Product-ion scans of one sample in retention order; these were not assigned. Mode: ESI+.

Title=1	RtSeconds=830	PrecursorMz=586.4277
455.336 | 12
399.272 | 21
383.204 | 26
309.132 | 43
286.137 | 9
285.131 | 56
269.136 | 15
267.122 | 10
253.069 | 54
213.075 | 100
211.058 | 24
209.080 | 9
193.048 | 12
181.048 | 16

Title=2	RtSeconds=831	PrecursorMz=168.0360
168.036 | 10
151.089 | 9
151.078 | 12
151.074 | 7
151.012 | 100
150.115 | 5
149.073 | 11
139.114 | 5
125.084 | 15
111.053 | 8
109.066 | 14
108.999 | 9
89.067 | 8
81.070 | 9

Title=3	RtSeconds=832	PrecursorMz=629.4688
441.295 | 10
425.251 | 21
369.185 | 38
314.133 | 11
313.130 | 57
312.105 | 9
296.116 | 14
295.113 | 100
294.101 | 10
277.103 | 21
270.244 | 11
213.083 | 11
211.056 | 10
210.089 | 8

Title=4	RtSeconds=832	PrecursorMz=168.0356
168.038 | 53
152.008 | 19
151.120 | 12
151.011 | 100
150.081 | 9
150.008 | 9
139.095 | 11
125.089 | 14
125.071 | 9
110.068 | 12
109.937 | 10
109.076 | 9
95.086 | 8
91.055 | 9

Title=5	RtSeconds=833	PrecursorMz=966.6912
807.647 | 9
806.646 | 32
805.648 | 47
804.646 | 100
788.639 | 8
787.643 | 14
786.637 | 29
296.256 | 11
141.126 | 4
105.070 | 5

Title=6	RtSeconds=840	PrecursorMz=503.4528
469.403 | 11
445.338 | 14
443.300 | 13
442.299 | 51
441.297 | 100
425.366 | 7
424.364 | 19
423.360 | 8
243.123 | 7
193.197 | 5
175.148 | 6
147.121 | 9
135.116 | 6
95.087 | 5

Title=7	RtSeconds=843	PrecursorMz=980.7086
962.701 | 5
803.654 | 8
802.653 | 30
801.655 | 49
800.654 | 100
784.641 | 8
783.648 | 11
782.643 | 24

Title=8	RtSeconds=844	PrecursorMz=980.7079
962.705 | 5
803.650 | 8
802.650 | 34
801.655 | 54
800.653 | 100
784.646 | 8
783.646 | 11
782.641 | 23
261.222 | 7

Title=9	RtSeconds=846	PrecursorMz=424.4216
367.373 | 17
366.373 | 100
349.344 | 17
109.102 | 5

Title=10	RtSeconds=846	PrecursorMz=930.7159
913.715 | 14
912.711 | 23
770.680 | 12
769.675 | 11
768.672 | 21
752.665 | 9
751.663 | 35
750.661 | 73
734.657 | 7
733.656 | 29
732.651 | 54
714.643 | 9
438.401 | 31
437.399 | 100

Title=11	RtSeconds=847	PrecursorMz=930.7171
913.715 | 18
912.713 | 30
770.680 | 8
769.674 | 14
768.672 | 28
752.664 | 10
751.664 | 43
750.661 | 85
733.654 | 30
732.651 | 62
714.641 | 10
438.403 | 31
437.399 | 100
261.220 | 7

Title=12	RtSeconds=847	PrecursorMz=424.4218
367.375 | 13
366.372 | 100
349.344 | 12
259.204 | 5
247.204 | 5

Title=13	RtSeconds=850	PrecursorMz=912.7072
912.714 | 34
894.686 | 6
752.668 | 12
751.658 | 45
750.757 | 6
750.658 | 100
733.654 | 25
732.652 | 50
714.638 | 7
636.565 | 6
438.403 | 19
437.397 | 84
279.229 | 5
261.219 | 6

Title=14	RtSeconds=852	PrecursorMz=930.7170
930.721 | 6
913.714 | 15
912.713 | 24
894.699 | 6
769.672 | 15
768.673 | 34
752.665 | 8
751.664 | 36
750.662 | 75
733.654 | 24
732.651 | 50
714.639 | 10
438.401 | 30
437.398 | 100

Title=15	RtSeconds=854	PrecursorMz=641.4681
641.471 | 47
411.275 | 22
381.188 | 53
325.126 | 36
313.191 | 24
313.179 | 24
308.114 | 24
307.115 | 100
289.107 | 21
281.132 | 31
243.104 | 16
225.077 | 44
211.047 | 30
117.093 | 14

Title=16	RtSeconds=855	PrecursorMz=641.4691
641.461 | 23
493.312 | 14
411.286 | 25
382.196 | 15
381.185 | 26
325.121 | 17
313.184 | 49
308.118 | 9
307.117 | 100
305.176 | 13
289.103 | 13
281.138 | 20
225.074 | 36
168.036 | 17

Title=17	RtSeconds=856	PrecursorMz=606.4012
606.406 | 100
577.449 | 1
545.382 | 3
494.280 | 2
493.279 | 3
225.074 | 8
197.079 | 2
179.068 | 1
171.028 | 2
151.079 | 1

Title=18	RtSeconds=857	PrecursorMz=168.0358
168.037 | 49
166.097 | 5
151.093 | 13
151.062 | 6
151.012 | 100
150.073 | 22
149.021 | 6
127.070 | 8
125.101 | 10
122.070 | 6
99.057 | 7
98.006 | 6
89.063 | 6
87.066 | 6

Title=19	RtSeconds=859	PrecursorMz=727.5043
727.508 | 50
537.332 | 7
521.345 | 6
409.219 | 29
351.144 | 24
325.163 | 15
298.099 | 10
297.095 | 100
280.095 | 8
279.118 | 7
279.085 | 61
251.097 | 7
242.279 | 14
235.094 | 13

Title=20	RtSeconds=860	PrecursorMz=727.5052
727.512 | 48
581.378 | 9
521.349 | 9
409.218 | 25
351.138 | 9
325.157 | 6
298.098 | 19
297.096 | 100
279.085 | 69
269.096 | 6
251.090 | 6
235.099 | 8
233.079 | 6
207.105 | 6

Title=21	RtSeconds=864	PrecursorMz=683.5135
495.350 | 10
494.348 | 23
437.291 | 11
383.226 | 7
382.220 | 33
364.208 | 29
326.159 | 8
325.161 | 39
309.151 | 19
308.148 | 100
306.132 | 14
290.137 | 9
269.100 | 40
251.090 | 15

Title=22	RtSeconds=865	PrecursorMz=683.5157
495.348 | 6
494.348 | 26
383.229 | 7
382.221 | 30
365.215 | 5
364.211 | 25
326.157 | 9
325.163 | 22
309.151 | 17
308.148 | 100
306.131 | 10
290.138 | 7
269.101 | 18
251.090 | 10

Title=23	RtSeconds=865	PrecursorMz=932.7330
932.739 | 31
914.725 | 6
772.681 | 9
771.691 | 52
770.688 | 100
753.677 | 27
752.674 | 56
751.666 | 6
750.656 | 7
735.668 | 13
734.670 | 22
438.402 | 19
437.398 | 93
280.263 | 5

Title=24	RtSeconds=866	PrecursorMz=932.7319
932.737 | 34
914.724 | 8
772.694 | 8
771.688 | 46
770.688 | 100
754.685 | 5
753.680 | 26
752.677 | 58
750.657 | 6
735.668 | 9
734.661 | 22
438.402 | 25
437.399 | 79
280.264 | 5

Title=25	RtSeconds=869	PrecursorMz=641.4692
641.472 | 77
495.343 | 44
494.325 | 13
338.193 | 15
299.147 | 68
282.130 | 14
281.131 | 16
264.122 | 13
253.080 | 15
225.075 | 100
207.066 | 15
168.033 | 26
114.060 | 14
111.116 | 13

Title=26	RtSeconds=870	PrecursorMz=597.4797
411.272 | 18
338.194 | 13
337.198 | 5
299.147 | 27
282.132 | 8
281.137 | 23
265.125 | 4
264.121 | 27
262.105 | 5
243.086 | 5
225.075 | 100
207.064 | 16
179.069 | 5
161.058 | 4

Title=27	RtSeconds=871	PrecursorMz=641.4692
641.466 | 100
628.974 | 21
550.458 | 14
496.368 | 21
495.336 | 21
411.260 | 21
338.201 | 21
333.722 | 15
280.149 | 20
264.121 | 40
225.073 | 45
179.076 | 16
168.034 | 30
143.974 | 16

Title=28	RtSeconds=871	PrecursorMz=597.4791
411.272 | 22
338.195 | 18
337.200 | 7
299.147 | 22
282.132 | 12
281.137 | 22
265.124 | 7
264.121 | 41
262.105 | 9
243.085 | 8
225.075 | 100
207.064 | 17
179.069 | 5
161.058 | 4

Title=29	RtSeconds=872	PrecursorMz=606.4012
606.404 | 100
604.444 | 4
545.383 | 5
493.274 | 3
314.182 | 2
313.178 | 4
281.136 | 3
227.084 | 2
226.078 | 2
225.074 | 30
207.064 | 6
197.078 | 2
179.070 | 3
161.062 | 3

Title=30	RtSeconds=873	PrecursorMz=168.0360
168.038 | 51
159.119 | 11
152.084 | 9
151.092 | 24
151.011 | 100
150.056 | 22
125.087 | 44
125.081 | 55
125.075 | 32
123.090 | 16
89.069 | 9
85.079 | 14
83.879 | 11
83.024 | 11

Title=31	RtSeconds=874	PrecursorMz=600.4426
523.401 | 7
411.274 | 20
338.198 | 6
337.199 | 9
299.148 | 20
282.137 | 12
281.137 | 38
265.124 | 13
264.121 | 24
243.085 | 7
226.078 | 12
225.075 | 100
207.064 | 21
179.068 | 7

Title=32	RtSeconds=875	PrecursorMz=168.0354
168.038 | 20
152.085 | 13
151.096 | 9
151.013 | 100
150.062 | 8
149.082 | 10
125.084 | 26
124.087 | 14
123.093 | 5
110.066 | 5
109.001 | 25
108.084 | 6
105.088 | 6
70.069 | 9

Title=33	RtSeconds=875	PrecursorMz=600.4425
523.400 | 14
411.273 | 22
339.200 | 7
338.197 | 10
337.200 | 18
299.148 | 15
282.137 | 11
281.137 | 35
265.126 | 14
264.121 | 20
243.085 | 7
226.079 | 15
225.075 | 100
207.063 | 20

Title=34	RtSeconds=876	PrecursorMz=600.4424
523.399 | 14
467.334 | 7
411.273 | 22
338.199 | 10
337.199 | 24
299.148 | 13
282.137 | 10
281.137 | 30
265.126 | 12
264.121 | 20
243.084 | 9
226.078 | 13
225.075 | 100
207.064 | 19

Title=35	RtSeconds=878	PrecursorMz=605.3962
605.400 | 100
603.508 | 5
603.444 | 47
602.436 | 6
544.539 | 4
344.183 | 2
329.153 | 2
325.157 | 2
279.159 | 2
270.105 | 5
269.102 | 4
255.083 | 2
226.080 | 2
225.075 | 9

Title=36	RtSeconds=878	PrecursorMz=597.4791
339.197 | 6
338.194 | 26
337.194 | 7
336.178 | 9
283.134 | 6
282.132 | 38
281.125 | 7
280.116 | 15
265.124 | 16
264.122 | 100
262.106 | 23
225.074 | 9
192.137 | 11
190.120 | 5

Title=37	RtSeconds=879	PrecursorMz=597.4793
339.198 | 6
338.195 | 27
337.194 | 6
336.179 | 10
283.135 | 6
282.132 | 44
281.124 | 5
280.116 | 14
265.124 | 18
264.122 | 100
263.109 | 5
262.107 | 25
225.074 | 5
192.137 | 10

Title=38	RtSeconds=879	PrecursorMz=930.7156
896.706 | 8
895.705 | 32
894.702 | 56
751.663 | 14
750.661 | 28
734.656 | 10
733.653 | 49
732.650 | 100
715.644 | 15
714.638 | 31
294.240 | 6
277.215 | 8
276.232 | 6
259.204 | 8

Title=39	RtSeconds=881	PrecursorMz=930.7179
896.706 | 8
895.706 | 33
894.703 | 54
751.665 | 16
750.659 | 31
734.656 | 10
733.654 | 50
732.651 | 100
715.641 | 17
714.639 | 30
294.241 | 6
277.216 | 7
276.230 | 7
259.204 | 8

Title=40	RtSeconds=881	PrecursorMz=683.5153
606.465 | 5
495.346 | 8
494.345 | 31
420.271 | 5
382.221 | 10
365.213 | 7
364.210 | 31
326.156 | 8
309.152 | 18
308.148 | 100
307.135 | 4
306.132 | 11
290.135 | 6
288.122 | 5

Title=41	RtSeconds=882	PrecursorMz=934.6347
934.641 | 100
805.488 | 23
750.429 | 34
749.427 | 72
733.653 | 13
731.416 | 14
694.368 | 20
693.365 | 50
637.302 | 30
581.239 | 14
528.303 | 13
527.300 | 41
471.237 | 19
415.175 | 13

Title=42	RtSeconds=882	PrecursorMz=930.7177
895.706 | 33
894.703 | 56
768.673 | 11
751.662 | 19
750.661 | 40
749.428 | 16
733.653 | 52
732.650 | 100
715.641 | 17
714.639 | 34
693.363 | 12
527.301 | 11
437.398 | 13
259.168 | 18

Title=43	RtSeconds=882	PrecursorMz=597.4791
339.198 | 6
338.194 | 38
283.134 | 6
282.132 | 38
265.125 | 17
264.122 | 100
262.105 | 4
225.073 | 5
192.137 | 10
190.123 | 5

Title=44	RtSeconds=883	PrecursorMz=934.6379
934.644 | 65
805.489 | 23
750.430 | 34
749.428 | 100
731.415 | 13
694.367 | 19
693.365 | 68
638.303 | 10
637.302 | 30
581.238 | 11
528.303 | 10
527.301 | 38
471.237 | 15
415.175 | 11

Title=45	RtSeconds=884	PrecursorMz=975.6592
975.663 | 100
816.668 | 1
815.681 | 1
814.665 | 1
749.422 | 1
733.647 | 1
719.356 | 1
693.358 | 1
637.296 | 1
527.291 | 1
493.711 | 1
487.243 | 1
219.170 | 1
205.121 | 2

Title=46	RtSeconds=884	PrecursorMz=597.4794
339.197 | 9
338.195 | 38
283.134 | 6
282.132 | 36
281.133 | 6
265.125 | 15
264.121 | 100
262.105 | 5
225.074 | 5
192.137 | 10
190.121 | 5

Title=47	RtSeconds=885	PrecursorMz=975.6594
975.664 | 100
816.668 | 1
815.671 | 2
814.657 | 3
796.663 | 1
749.431 | 1
733.648 | 1
719.369 | 1
693.364 | 1
527.306 | 1
219.172 | 1
205.123 | 1

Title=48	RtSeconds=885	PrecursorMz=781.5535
781.558 | 8
706.546 | 5
705.529 | 8
704.508 | 10
593.387 | 7
592.383 | 16
532.361 | 19
421.241 | 28
420.236 | 100
402.226 | 6
365.178 | 8
364.174 | 48
347.168 | 7
346.162 | 37

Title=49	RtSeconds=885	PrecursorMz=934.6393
934.642 | 54
806.492 | 10
805.490 | 26
750.430 | 42
749.429 | 100
731.416 | 12
694.367 | 22
693.366 | 70
638.303 | 10
637.302 | 38
581.238 | 10
528.303 | 9
527.301 | 40
471.237 | 12

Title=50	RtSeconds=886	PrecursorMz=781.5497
781.556 | 13
705.531 | 9
704.513 | 8
593.388 | 7
592.382 | 17
533.360 | 6
532.360 | 18
480.258 | 6
421.239 | 26
420.237 | 100
365.178 | 8
364.174 | 50
347.170 | 6
346.162 | 37

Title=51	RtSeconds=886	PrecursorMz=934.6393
934.643 | 80
805.489 | 21
750.429 | 33
749.428 | 100
731.416 | 14
694.367 | 20
693.365 | 62
638.304 | 10
637.302 | 30
581.238 | 12
528.303 | 11
527.301 | 39
471.238 | 15
415.174 | 10

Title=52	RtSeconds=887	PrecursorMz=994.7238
976.717 | 6
817.666 | 11
816.667 | 38
815.668 | 53
814.667 | 100
798.656 | 8
797.662 | 14
796.656 | 29
278.245 | 5
261.219 | 6

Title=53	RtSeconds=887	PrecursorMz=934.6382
934.642 | 100
805.489 | 17
750.430 | 27
749.427 | 64
731.415 | 11
694.367 | 17
693.364 | 40
638.305 | 9
637.301 | 24
581.237 | 12
528.304 | 11
527.300 | 33
471.238 | 15
415.175 | 9

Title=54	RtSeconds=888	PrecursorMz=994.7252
976.718 | 5
817.669 | 10
816.668 | 37
815.669 | 51
814.667 | 100
798.656 | 8
797.657 | 13
796.657 | 25
278.246 | 4
261.221 | 5

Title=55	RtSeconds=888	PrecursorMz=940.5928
940.597 | 100
938.668 | 6
937.648 | 9
753.416 | 2
752.430 | 4
751.428 | 3
697.371 | 2
696.362 | 2
695.359 | 2
640.298 | 2
529.313 | 3
528.305 | 3
474.244 | 2
325.093 | 3

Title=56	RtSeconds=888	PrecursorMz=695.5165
618.470 | 5
507.351 | 11
506.347 | 31
395.223 | 8
394.221 | 36
377.212 | 11
376.211 | 37
338.157 | 9
321.149 | 16
320.148 | 100
302.136 | 8

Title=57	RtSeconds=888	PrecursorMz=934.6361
934.637 | 100
806.487 | 13
805.486 | 26
750.428 | 39
749.424 | 91
731.416 | 14
694.368 | 20
693.365 | 50
637.299 | 33
581.235 | 16
528.300 | 14
527.300 | 43
471.238 | 21
415.175 | 14

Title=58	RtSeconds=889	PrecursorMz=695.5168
618.474 | 5
507.350 | 12
506.346 | 37
395.223 | 10
394.220 | 35
377.214 | 10
376.210 | 36
338.158 | 8
321.152 | 18
320.147 | 100
302.138 | 9

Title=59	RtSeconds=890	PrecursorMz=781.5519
781.554 | 17
705.518 | 9
704.508 | 11
592.384 | 22
533.361 | 7
532.361 | 21
480.257 | 12
476.298 | 9
421.240 | 29
420.237 | 100
365.177 | 10
364.174 | 54
347.166 | 10
346.162 | 54

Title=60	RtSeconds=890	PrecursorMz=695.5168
618.471 | 7
507.348 | 13
506.347 | 35
395.223 | 9
394.220 | 37
377.214 | 7
376.209 | 32
338.160 | 8
321.151 | 20
320.148 | 100
302.136 | 7
274.143 | 5

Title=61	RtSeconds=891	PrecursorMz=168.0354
168.039 | 17
152.069 | 7
151.087 | 12
151.061 | 11
151.010 | 100
150.064 | 7
133.082 | 7
128.060 | 7
127.126 | 8
127.050 | 6
125.089 | 15
123.089 | 8
105.069 | 8
82.025 | 8

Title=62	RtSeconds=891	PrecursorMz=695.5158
618.472 | 4
507.349 | 7
506.346 | 28
395.225 | 7
394.220 | 33
377.213 | 7
376.210 | 28
338.158 | 8
321.151 | 20
320.148 | 100
302.137 | 7
274.141 | 5

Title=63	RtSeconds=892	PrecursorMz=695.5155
618.471 | 5
507.349 | 8
506.346 | 25
395.224 | 8
394.220 | 31
377.214 | 6
376.209 | 27
338.156 | 7
321.151 | 20
320.148 | 100
302.136 | 7

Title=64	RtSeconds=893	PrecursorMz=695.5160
618.472 | 4
507.349 | 10
506.348 | 27
395.223 | 7
394.221 | 29
377.212 | 6
376.210 | 23
338.157 | 7
321.150 | 22
320.148 | 100
302.138 | 6
274.143 | 5

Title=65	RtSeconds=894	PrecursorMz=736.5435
736.544 | 92
734.493 | 100
733.481 | 42
590.424 | 8
478.278 | 24
409.376 | 11
366.154 | 15
349.149 | 9
348.143 | 99
320.149 | 20
304.151 | 7
302.147 | 13
258.145 | 7
181.047 | 12

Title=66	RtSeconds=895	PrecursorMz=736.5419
736.541 | 100
734.582 | 5
734.492 | 91
733.482 | 45
478.271 | 6
376.204 | 6
366.153 | 18
349.148 | 16
348.143 | 79
320.135 | 6
302.135 | 10
282.278 | 5
242.287 | 7
181.049 | 6

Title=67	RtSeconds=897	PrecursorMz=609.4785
462.321 | 5
351.197 | 13
350.195 | 61
295.133 | 6
294.132 | 33
277.123 | 16
276.121 | 100
250.143 | 5
205.141 | 5
204.136 | 31
174.128 | 5
121.063 | 4

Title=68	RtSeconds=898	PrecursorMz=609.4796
462.319 | 5
351.199 | 14
350.195 | 62
295.135 | 6
294.131 | 38
277.123 | 19
276.121 | 100
250.141 | 5
205.141 | 5
204.137 | 31
174.127 | 5
121.065 | 5

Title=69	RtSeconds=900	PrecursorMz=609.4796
351.198 | 9
350.194 | 42
295.134 | 6
294.131 | 44
277.124 | 18
276.122 | 100
250.142 | 4
205.141 | 6
204.137 | 36
202.121 | 6
177.127 | 4
174.127 | 6
121.064 | 5

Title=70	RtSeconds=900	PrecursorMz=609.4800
351.197 | 9
350.195 | 48
295.135 | 7
294.131 | 44
277.124 | 18
276.121 | 100
250.142 | 4
204.137 | 32
202.120 | 4
174.126 | 5
121.065 | 4

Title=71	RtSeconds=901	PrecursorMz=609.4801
351.198 | 9
350.194 | 46
295.135 | 8
294.131 | 46
277.124 | 17
276.122 | 100
250.142 | 5
205.139 | 4
204.137 | 33
174.126 | 6
121.064 | 5

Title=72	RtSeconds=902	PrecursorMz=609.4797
351.198 | 12
350.194 | 49
295.135 | 8
294.132 | 45
277.125 | 19
276.121 | 100
250.141 | 6
205.140 | 4
204.137 | 35
174.127 | 6
121.065 | 6

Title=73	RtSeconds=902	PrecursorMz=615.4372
615.441 | 100
502.313 | 4
469.322 | 4
356.183 | 2
355.174 | 7
309.133 | 5
282.102 | 2
281.101 | 14
267.085 | 3
253.068 | 8
235.056 | 2
221.075 | 2
181.087 | 2
181.046 | 2

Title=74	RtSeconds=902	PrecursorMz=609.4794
351.199 | 8
350.194 | 39
295.134 | 6
294.132 | 41
277.125 | 17
276.121 | 100
250.142 | 5
205.140 | 6
204.137 | 33
202.120 | 4
174.127 | 5
121.064 | 6

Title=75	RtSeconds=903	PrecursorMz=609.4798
406.257 | 4
351.197 | 9
350.194 | 41
295.134 | 9
294.132 | 49
277.124 | 21
276.122 | 100
250.143 | 4
204.137 | 32
202.122 | 5
174.126 | 4
121.064 | 5

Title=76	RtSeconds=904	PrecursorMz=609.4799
351.197 | 8
350.195 | 38
295.135 | 8
294.132 | 49
277.124 | 19
276.122 | 100
205.140 | 5
204.137 | 35
202.121 | 5
174.126 | 6
121.065 | 5

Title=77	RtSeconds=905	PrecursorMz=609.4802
351.196 | 8
350.195 | 37
295.135 | 9
294.132 | 46
277.124 | 19
276.122 | 100
250.142 | 4
205.139 | 5
204.137 | 35
174.127 | 6
121.064 | 5

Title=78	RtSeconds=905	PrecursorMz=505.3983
489.410 | 22
488.380 | 35
487.377 | 100
469.400 | 40
447.348 | 25
376.255 | 21
375.249 | 42
357.240 | 17
330.248 | 17
329.244 | 58
245.115 | 60
227.103 | 17
217.121 | 39
199.111 | 29

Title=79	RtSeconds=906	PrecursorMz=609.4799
406.259 | 4
351.199 | 8
350.195 | 36
295.136 | 7
294.132 | 46
277.125 | 19
276.122 | 100
205.139 | 5
204.137 | 34
174.126 | 6
121.065 | 6

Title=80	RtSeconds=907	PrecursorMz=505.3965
489.411 | 27
488.379 | 32
487.375 | 93
447.338 | 15
376.255 | 18
375.253 | 100
357.237 | 15
330.250 | 27
329.246 | 60
301.215 | 24
263.127 | 18
245.115 | 92
217.123 | 60
199.110 | 32

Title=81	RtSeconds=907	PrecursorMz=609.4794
351.198 | 9
350.194 | 39
295.135 | 8
294.132 | 43
277.125 | 15
276.121 | 100
205.141 | 4
204.137 | 33
202.121 | 5
174.128 | 5
121.065 | 4

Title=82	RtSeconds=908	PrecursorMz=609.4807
406.260 | 4
351.199 | 8
350.194 | 43
295.133 | 7
294.131 | 44
277.124 | 19
276.121 | 100
205.141 | 5
204.136 | 29
174.125 | 4

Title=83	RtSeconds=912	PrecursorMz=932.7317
932.739 | 23
914.735 | 5
772.689 | 14
771.688 | 52
770.685 | 100
754.681 | 6
753.676 | 42
752.675 | 80
735.669 | 15
734.660 | 28
261.219 | 4

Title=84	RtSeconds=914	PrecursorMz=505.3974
503.391 | 30
489.409 | 62
488.384 | 46
487.380 | 100
462.228 | 16
447.348 | 25
376.263 | 16
375.252 | 24
357.239 | 39
329.247 | 36
301.203 | 20
245.118 | 33
189.096 | 18
143.086 | 26

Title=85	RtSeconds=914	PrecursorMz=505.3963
503.398 | 26
489.407 | 60
488.380 | 46
487.374 | 97
447.345 | 21
375.254 | 47
357.239 | 40
329.246 | 75
301.214 | 100
245.117 | 35
227.105 | 70
199.109 | 48
168.034 | 28
143.092 | 23

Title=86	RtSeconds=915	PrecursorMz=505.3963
505.399 | 13
490.424 | 17
490.417 | 18
489.414 | 21
488.385 | 29
487.376 | 100
447.347 | 15
375.251 | 28
357.240 | 28
329.241 | 29
301.216 | 69
245.116 | 39
227.107 | 26
143.085 | 18

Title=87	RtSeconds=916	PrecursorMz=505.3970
489.416 | 50
488.381 | 55
487.377 | 100
375.251 | 28
358.242 | 34
357.245 | 29
330.253 | 25
329.242 | 81
302.217 | 34
301.217 | 70
245.111 | 31
227.107 | 62
199.110 | 31
189.091 | 34

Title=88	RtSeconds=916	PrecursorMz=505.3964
505.400 | 13
489.414 | 32
488.380 | 34
487.381 | 86
375.253 | 21
357.239 | 24
329.245 | 75
302.218 | 36
301.212 | 100
245.113 | 17
227.104 | 36
199.112 | 13
189.093 | 29
143.084 | 23

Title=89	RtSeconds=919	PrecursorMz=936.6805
936.693 | 7
777.634 | 7
776.638 | 32
775.640 | 51
774.637 | 100
771.689 | 4
758.625 | 4
757.628 | 6
756.627 | 13

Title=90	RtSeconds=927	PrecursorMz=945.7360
910.729 | 11
909.721 | 35
908.719 | 56
783.691 | 13
782.687 | 18
765.681 | 27
764.676 | 47
748.674 | 14
747.669 | 55
746.667 | 100
729.660 | 18
728.657 | 31
451.414 | 27
259.205 | 9

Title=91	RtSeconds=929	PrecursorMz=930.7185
896.706 | 7
895.706 | 32
894.701 | 57
750.659 | 9
734.653 | 11
733.654 | 49
732.650 | 100
715.641 | 7
714.639 | 17
294.241 | 4
277.215 | 6
276.232 | 5
259.204 | 5

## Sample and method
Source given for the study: eudicotyledons
Acquired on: Maxis II q-TOF
Preparation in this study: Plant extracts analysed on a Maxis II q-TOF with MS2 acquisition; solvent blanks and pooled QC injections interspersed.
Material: stem
Data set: Various plant parts
